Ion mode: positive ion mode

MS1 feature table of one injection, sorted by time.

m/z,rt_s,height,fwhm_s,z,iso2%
246.170,156,2.2e4,2,-,-
363.164,156,1.4e4,2,1,-
385.144,156,1.1e4,2,-,-
678.928,156,2.2e4,2,-,-
627.997,156,1.0e4,2,-,-
627.828,156,9.7e3,2,3,-
572.296,156,6.5e3,2,3,-
144.102,156,5.6e3,2,-,-
269.079,156,5.5e3,2,-,-
753.594,156,5.4e3,2,-,-
628.335,156,5.1e3,3,-,-
538.576,156,4.6e3,2,-,-
212.090,156,4.5e3,2,-,-
456.235,156,4.1e3,2,-,-
135.043,156,3.7e3,2,-,-
993.505,156,3.0e4,2,1,-
679.213,156,2.9e4,2,-,-
792.077,156,2.6e4,2,-,-
679.355,156,2.3e4,2,-,-
993.905,156,2.0e4,2,-,-
715.355,156,1.9e4,2,-,-
834.245,156,1.8e4,2,3,-
715.497,156,1.8e4,2,-,-
791.909,156,1.8e4,2,3,-
792.410,156,1.6e4,2,-,-
715.213,156,1.4e4,3,-,-
660.775,156,1.3e4,2,-,-
715.641,156,1.3e4,2,-,-
770.738,156,1.2e4,2,-,-
660.916,156,1.1e4,2,-,-
594.437,156,1.1e4,2,-,-
678.781,156,1.0e4,2,1,-
770.566,156,8.1e3,3,3,-
661.062,156,7.6e3,2,-,-
782.741,156,7.1e3,2,-,-
840.743,156,6.8e3,2,-,-
679.639,156,6.6e3,2,-,-
791.739,156,6.3e3,2,1,-
950.288,156,6.3e3,2,-,-
950.494,156,6.1e3,2,-,-
950.089,156,6.0e3,2,-,-
538.432,156,5.9e3,3,-,-
753.195,156,5.6e3,2,-,-
578.430,156,5.4e3,2,-,-
753.397,156,5.4e3,2,-,-
695.359,156,5.3e3,2,-,-
661.206,156,5.3e3,3,-,-
578.177,156,5.0e3,2,-,-
661.343,156,4.3e3,1,-,-
642.335,156,4.3e3,3,-,-
671.348,156,4.3e3,3,-,-
798.236,156,4.2e3,2,3,-
924.675,156,4.2e3,2,-,-
950.689,156,4.2e3,2,-,-
627.659,156,4.1e3,2,-,-
552.402,156,4.0e3,2,-,-
587.305,156,3.9e3,2,-,-
827.753,156,3.1e4,2,1,-
834.411,156,2.7e4,2,-,-
993.705,156,2.5e4,2,-,-
993.300,156,1.9e4,2,1,-
710.648,156,1.9e4,3,-,-
834.746,156,1.8e4,2,-,-
547.177,156,1.5e4,2,1,-
621.073,156,1.2e4,3,1,-
994.105,156,1.2e4,2,-,-
621.825,156,1.2e4,2,-,-
594.311,156,1.2e4,2,-,-
670.924,156,1.1e4,2,-,-
770.731,156,9.9e3,3,3,-
660.922,156,9.6e3,3,-,-
660.631,156,9.3e3,2,-,-
594.563,156,9.2e3,2,-,-
782.573,156,9.0e3,2,-,-
670.775,156,8.3e3,2,-,-
594.187,156,8.2e3,2,-,-
671.208,156,7.9e3,2,-,-
715.783,156,7.7e3,2,-,-
993.099,156,7.4e3,2,-,-
695.073,156,7.1e3,2,-,-
694.927,156,6.6e3,3,-,-
695.220,156,6.4e3,2,-,-
749.391,156,5.8e3,3,-,-
782.909,156,5.7e3,3,-,-
831.749,156,5.5e3,2,3,-
578.311,156,5.2e3,2,-,-
798.402,156,4.9e3,3,-,-
715.068,156,4.9e3,3,-,-
694.787,156,4.9e3,3,-,-
715.933,156,4.8e3,2,-,-
840.573,156,4.8e3,2,3,-
841.072,156,4.5e3,2,-,-
619.199,156,4.5e3,2,-,-
578.556,156,4.1e3,2,-,-
619.320,156,4.1e3,2,-,-
713.358,156,3.7e3,3,-,-
594.808,156,3.7e3,3,-,-
678.921,157,2.3e4,2,-,-
671.062,157,8.8e3,2,-,-
782.407,157,6.9e3,2,3,-
642.622,157,6.4e3,2,-,-
652.804,157,5.6e3,2,2,-
749.221,157,4.5e3,2,3,-
587.184,157,4.2e3,2,-,-
177.138,157,4.0e3,6,-,-
442.592,157,6.1e3,2,-,-
456.849,158,1.5e4,2,-,-
456.647,158,1.2e4,2,-,-
570.552,158,7.8e3,2,2,-
571.304,158,4.0e3,4,-,-
457.049,158,1.1e4,2,-,-
734.342,158,8.6e3,2,1,-
457.248,158,5.7e3,2,-,-
650.845,158,5.3e3,2,3,-
566.056,158,4.1e3,2,-,-
476.238,158,4.1e3,2,-,-
678.075,158,3.9e3,2,-,-
677.500,158,2.0e4,2,-,-
677.639,158,1.7e4,3,-,-
790.241,158,1.4e4,2,-,-
677.352,158,1.4e4,2,1,-
677.784,158,1.2e4,2,-,-
592.939,158,1.1e4,2,-,-
733.846,158,1.0e4,2,2,-
790.076,158,9.9e3,2,3,-
592.810,158,8.2e3,2,2,-
502.217,158,8.1e3,2,3,-
593.188,158,7.4e3,2,-,-
320.126,158,7.1e3,2,-,-
646.629,158,5.2e3,2,-,-
677.208,158,5.2e3,2,-,-
565.929,158,4.6e3,2,-,-
752.818,158,4.6e3,2,2,-
646.774,158,4.3e3,2,-,-
646.481,158,4.2e3,2,-,-
948.082,158,3.8e3,2,-,-
754.401,158,3.8e3,3,-,-
390.808,159,1.1e4,2,-,-
246.170,159,1.1e4,2,-,-
593.060,159,9.5e3,2,-,-
790.577,159,8.2e3,2,-,-
592.689,159,3.8e3,2,-,-
789.906,159,3.8e3,2,1,-
390.606,159,1.1e4,2,-,-
488.252,159,7.7e3,3,-,-
391.004,159,7.5e3,2,-,-
190.091,159,7.0e3,2,-,-
488.000,159,6.9e3,2,2,-
325.837,159,5.2e3,2,3,-
237.002,159,4.6e3,1,-,-
409.182,160,1.3e4,2,-,-
613.267,160,4.7e3,2,-,-
205.090,160,4.1e3,2,-,-
593.910,160,4.6e3,2,-,-
571.297,160,4.2e3,2,-,-
357.219,160,1.1e4,2,2,-
713.429,160,6.1e3,3,1,-
667.095,160,5.0e3,2,-,-
571.095,160,4.0e3,3,-,-
666.847,160,3.8e3,1,2,-
379.200,161,6.7e3,2,2,-
687.323,161,4.8e3,2,2,-
706.224,161,3.7e3,2,-,-
474.252,161,5.9e3,2,2,-
728.209,161,4.6e3,2,-,-
399.127,161,4.2e3,2,-,-
543.615,161,2.3e4,2,3,-
272.186,161,1.7e4,2,-,-
377.144,161,1.0e4,2,1,-
417.702,161,5.8e3,2,-,-
336.192,161,5.0e3,1,-,-
569.022,161,4.7e3,2,-,-
344.692,161,3.9e3,2,-,-
569.164,161,3.8e3,2,-,-
663.524,161,8.1e3,3,2,-
617.360,161,7.9e3,2,1,-
663.850,161,6.8e3,2,-,-
695.366,161,4.5e3,3,-,-
218.977,161,4.3e3,6,-,-
568.876,161,4.3e3,3,-,-
556.264,161,4.3e3,2,3,-
236.070,161,4.2e3,4,-,-
796.018,161,4.1e3,2,-,-
796.221,161,3.9e3,2,-,-
215.125,162,1.8e4,4,-,-
246.167,162,4.9e3,2,-,-
407.188,162,1.6e4,2,-,-
147.091,162,1.4e4,4,1,-
777.878,162,9.7e3,2,2,-
778.130,162,9.0e3,2,-,-
541.284,162,6.5e3,2,2,-
777.637,162,5.8e3,2,-,-
766.362,162,5.0e3,2,-,-
207.124,162,3.8e3,2,-,-
758.976,162,1.9e4,2,-,-
758.771,162,1.8e4,2,-,-
759.170,162,1.4e4,3,-,-
759.372,162,9.2e3,2,-,-
948.460,162,9.1e3,2,-,-
758.573,162,8.2e3,2,1,-
461.262,162,8.1e3,2,-,-
461.013,162,8.1e3,1,-,-
948.213,162,7.1e3,2,2,-
766.562,162,5.4e3,2,-,-
402.236,162,4.6e3,2,-,-
948.958,162,4.2e3,3,-,-
560.493,163,6.4e3,2,-,-
700.365,163,5.7e3,2,2,-
632.829,163,5.1e3,2,2,-
560.696,163,4.5e3,2,-,-
359.179,163,4.2e3,1,-,-
573.304,163,1.8e4,2,2,-
465.921,163,1.4e4,2,3,-
698.375,163,1.1e4,2,2,-
516.307,163,9.8e3,2,2,-
231.910,163,5.8e3,2,-,-
257.975,163,5.5e3,3,-,-
478.903,163,5.4e3,1,-,-
511.505,163,5.4e3,2,-,-
511.760,163,4.9e3,2,-,-
361.122,163,4.1e3,2,-,-
560.289,163,3.8e3,2,-,-
218.974,164,4.7e3,3,-,-
622.798,164,9.6e3,2,2,-
236.070,164,3.8e3,3,-,-
394.875,164,6.1e3,2,-,-
478.236,165,1.1e4,2,2,-
478.489,165,9.8e3,2,-,-
413.883,165,8.1e3,2,3,-
239.966,165,7.0e3,27,-,-
637.318,165,4.5e3,3,-,-
431.229,165,7.6e3,2,-,-
717.709,165,4.7e3,2,3,-
456.686,165,3.8e3,2,-,-
506.520,165,3.7e3,2,-,-
538.785,165,2.6e4,2,-,-
538.529,165,1.9e4,2,2,-
453.208,165,1.0e4,2,1,-
365.868,165,9.3e3,2,3,-
548.287,165,6.5e3,2,-,-
431.028,165,6.1e3,2,-,-
599.389,166,3.1e4,2,1,5
300.200,166,1.4e4,2,2,-
384.871,166,8.6e3,2,3,-
360.236,166,6.0e3,2,-,-
431.427,166,5.2e3,2,-,-
576.801,166,5.0e3,2,2,-
534.291,166,4.5e3,3,-,-
534.536,166,3.7e3,2,-,-
263.138,166,8.6e3,3,-,-
525.663,166,4.8e3,2,-,-
563.311,166,4.3e3,1,3,-
418.556,166,3.7e3,2,3,-
343.130,166,8.8e3,2,1,-
272.936,166,8.2e3,4,-,-
236.999,166,5.3e3,5,-,-
657.328,166,3.7e3,1,-,-
583.312,167,7.5e3,2,3,-
437.989,167,6.0e3,2,-,-
397.225,167,5.4e3,2,2,-
257.979,167,5.2e3,5,-,-
437.740,167,5.0e3,2,-,-
526.281,167,4.8e3,2,-,-
356.684,167,4.5e3,2,-,-
248.223,167,2.0e4,2,-,-
255.945,167,1.5e4,36,-,-
118.122,167,6.2e3,27,-,-
231.907,167,5.9e3,9,-,-
528.287,167,3.6e3,2,-,-
443.628,167,9.8e3,2,-,-
443.425,167,6.9e3,2,-,-
441.785,167,5.7e3,2,2,-
554.280,167,4.5e3,2,-,-
882.562,167,3.7e3,2,1,-
554.030,167,3.7e3,2,-,-
328.222,167,5.5e3,2,-,-
245.135,167,5.4e3,2,-,-
257.975,167,5.1e3,4,-,-
218.977,167,4.5e3,3,-,-
451.212,168,1.6e4,2,-,-
176.554,168,4.9e3,151,-,-
305.152,168,9.1e3,2,2,-
446.259,168,6.5e3,2,-,-
609.296,168,1.1e4,2,1,-
640.136,168,8.8e3,2,-,-
640.338,168,8.1e3,2,-,-
640.539,168,5.9e3,2,-,-
639.936,168,5.6e3,2,-,-
533.619,168,4.8e3,2,3,-
533.781,168,4.7e3,2,-,-
462.257,168,4.7e3,2,-,-
147.035,168,4.1e3,25,-,-
243.133,169,7.1e3,2,-,-
371.156,169,4.2e3,2,-,-
204.124,169,5.8e3,2,-,-
596.360,169,5.4e3,2,-,-
497.135,169,5.2e3,1,3,-
703.364,169,4.0e3,2,-,-
496.971,169,3.9e3,3,2,-
554.302,169,9.3e3,2,3,-
596.562,169,3.9e3,2,-,-
459.280,170,1.8e4,2,-,-
482.263,170,1.8e4,2,-,-
424.161,170,7.8e3,2,2,-
809.362,170,5.0e3,2,1,-
459.276,170,1.9e4,3,-,-
497.234,170,8.3e3,2,-,-
231.910,170,5.1e3,3,-,-
498.944,170,4.6e3,2,3,-
307.482,171,1.0e4,3,2,-
438.749,171,7.2e3,2,2,-
431.996,171,3.9e3,3,-,-
645.313,171,7.4e3,2,2,-
375.136,171,5.2e3,2,1,-
590.305,172,6.1e3,2,-,-
554.264,172,2.1e4,2,3,-
587.312,172,1.1e4,2,-,-
587.513,172,8.3e3,2,-,-
587.112,172,6.0e3,2,-,-
587.718,172,5.1e3,3,-,-
433.941,172,4.8e3,2,-,-
566.604,172,4.7e3,2,-,-
394.205,172,4.4e3,3,-,-
538.278,172,4.3e3,2,2,-
538.527,172,4.2e3,2,-,-
578.255,172,4.0e3,2,-,-
425.436,172,3.7e3,2,-,-
565.939,172,2.4e4,2,-,-
566.272,172,1.2e4,2,-,-
434.192,172,3.8e3,2,-,-
495.241,172,1.3e4,2,1,-
490.286,172,8.4e3,2,-,-
501.603,172,7.9e3,2,3,-
536.579,172,7.5e3,2,3,-
469.751,172,6.1e3,2,-,-
469.499,172,5.5e3,2,2,-
393.953,173,1.3e4,2,-,-
360.187,173,1.1e4,2,3,-
276.208,173,1.0e4,2,-,-
402.687,173,9.9e3,2,-,-
474.908,173,9.3e3,2,-,-
402.940,173,9.1e3,2,-,-
785.390,173,8.0e3,2,2,-
539.775,173,6.7e3,2,-,-
531.790,173,4.6e3,2,-,-
516.307,173,5.2e3,2,-,-
502.268,174,5.3e3,3,-,-
502.515,174,4.2e3,2,2,-
407.456,174,1.3e4,2,2,-
407.709,174,1.2e4,2,-,-
542.937,174,6.4e3,2,3,-
218.974,174,4.4e3,10,-,-
462.742,174,1.1e4,2,2,-
434.234,174,6.9e3,2,2,-
503.304,175,1.0e4,2,1,-
257.975,175,5.1e3,8,-,-
224.075,175,5.1e3,2,-,-
572.814,175,1.2e4,2,2,-
583.795,175,3.9e3,2,-,-
640.535,176,4.8e3,2,-,-
583.802,176,4.3e3,2,-,-
471.259,176,3.9e3,3,-,-
471.008,176,3.8e3,2,2,-
407.141,176,3.7e3,2,-,-
640.133,176,7.1e3,2,-,-
564.315,176,6.3e3,1,2,-
394.861,176,5.7e3,3,3,-
483.761,176,5.0e3,2,2,-
533.619,176,4.7e3,2,-,-
304.213,176,4.0e3,2,-,-
639.934,176,3.7e3,2,-,-
506.505,176,8.3e3,2,2,-
506.759,176,8.2e3,2,2,-
640.333,176,7.3e3,2,-,-
626.152,176,6.1e3,2,-,-
626.346,176,5.3e3,2,-,-
782.426,176,4.6e3,3,-,-
236.073,176,3.7e3,3,-,-
539.263,177,7.6e3,2,1,-
534.312,177,6.0e3,2,1,-
443.256,177,3.9e3,3,-,-
738.082,177,3.7e3,2,3,-
448.213,177,8.4e3,1,3,-
553.814,177,8.3e3,2,2,-
236.999,178,5.3e3,15,-,-
571.332,178,5.1e3,3,1,-
569.313,178,3.0e4,2,1,-
547.332,178,4.5e3,1,-,-
276.126,179,9.9e3,2,-,-
374.228,179,3.8e3,2,-,-
666.750,179,1.5e4,2,-,-
459.231,179,1.4e4,2,2,-
459.483,179,1.3e4,2,-,-
666.945,179,7.9e3,2,-,-
612.311,179,6.8e3,2,-,-
555.290,179,5.9e3,2,-,-
611.968,179,5.0e3,2,-,-
666.352,180,2.4e4,2,-,-
555.461,180,1.1e4,3,3,-
555.626,180,1.1e4,2,-,-
